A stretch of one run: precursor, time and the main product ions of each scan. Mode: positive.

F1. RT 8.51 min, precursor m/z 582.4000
100.085(5%);115.110(13%);116.115(6%);117.090(3%);173.153(15%);174.157(3%);185.133(4%);214.153(8%);215.137(3%);231.200(8%);233.187(3%);243.176(5%);282.206(3%);284.828(3%);287.277(4%);291.217(4%);301.220(3%);311.230(4%);330.746(4%);385.241(3%);544.445(3%);571.910(4%);572.406(5%);572.439(4%);579.924(5%);580.420(4%);582.401(100%)

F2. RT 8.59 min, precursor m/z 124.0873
107.058(20%);124.087(100%)

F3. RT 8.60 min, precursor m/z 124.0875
119.979(4%);124.087(100%)

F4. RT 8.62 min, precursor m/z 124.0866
84.055(16%);124.087(100%)

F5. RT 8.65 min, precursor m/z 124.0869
123.061(11%);123.091(18%);123.947(9%);124.087(100%)

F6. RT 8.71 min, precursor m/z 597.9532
99.089(22%);101.096(19%);115.112(96%);117.089(80%);117.160(23%);160.138(17%);172.887(19%);173.155(100%);174.157(31%);175.135(30%);185.132(22%);189.147(24%);214.157(22%);231.192(18%);232.184(35%);233.174(24%);243.181(20%);247.172(30%);272.703(26%);291.216(18%);307.255(24%);308.267(21%);316.280(20%);390.248(18%);407.291(20%);466.301(22%);485.340(29%);579.455(24%)

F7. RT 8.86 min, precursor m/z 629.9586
81.032(34%);99.083(40%);115.073(33%);115.110(91%);116.112(27%);117.092(100%);159.127(18%);173.155(65%);175.136(28%);214.152(36%);233.180(39%);243.176(27%);255.169(21%);272.197(39%);289.242(19%);301.217(18%);308.253(20%);331.247(22%);369.260(30%);388.280(21%);429.253(21%);429.287(21%);443.300(19%);445.312(25%);473.368(20%);488.329(27%);543.388(23%);545.372(27%)

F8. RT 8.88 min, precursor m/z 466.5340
156.099(18%);221.276(5%);242.285(22%);247.884(16%);252.885(23%);283.130(16%);298.865(15%);299.168(12%);385.069(13%);401.194(12%);428.344(12%);433.768(13%);466.535(100%)

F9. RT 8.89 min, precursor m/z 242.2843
241.108(13%);242.126(15%);242.173(20%);242.280(100%)

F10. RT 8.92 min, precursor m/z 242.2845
101.039(33%);242.286(100%)

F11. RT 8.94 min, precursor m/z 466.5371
161.024(13%);188.911(21%);242.275(9%);257.149(17%);257.903(16%);275.125(16%);300.371(11%);337.089(9%);352.793(11%);366.021(4%);464.205(13%);466.538(100%)

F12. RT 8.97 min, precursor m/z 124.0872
105.952(4%);124.087(100%)

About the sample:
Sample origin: Homo sapiens
Acquired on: maXis
Time: Week 7
Method: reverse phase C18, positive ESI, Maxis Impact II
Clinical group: healthy
Material: skin swab, upper back
Title: Lululemon clothes study
Tags: clothes, beauty
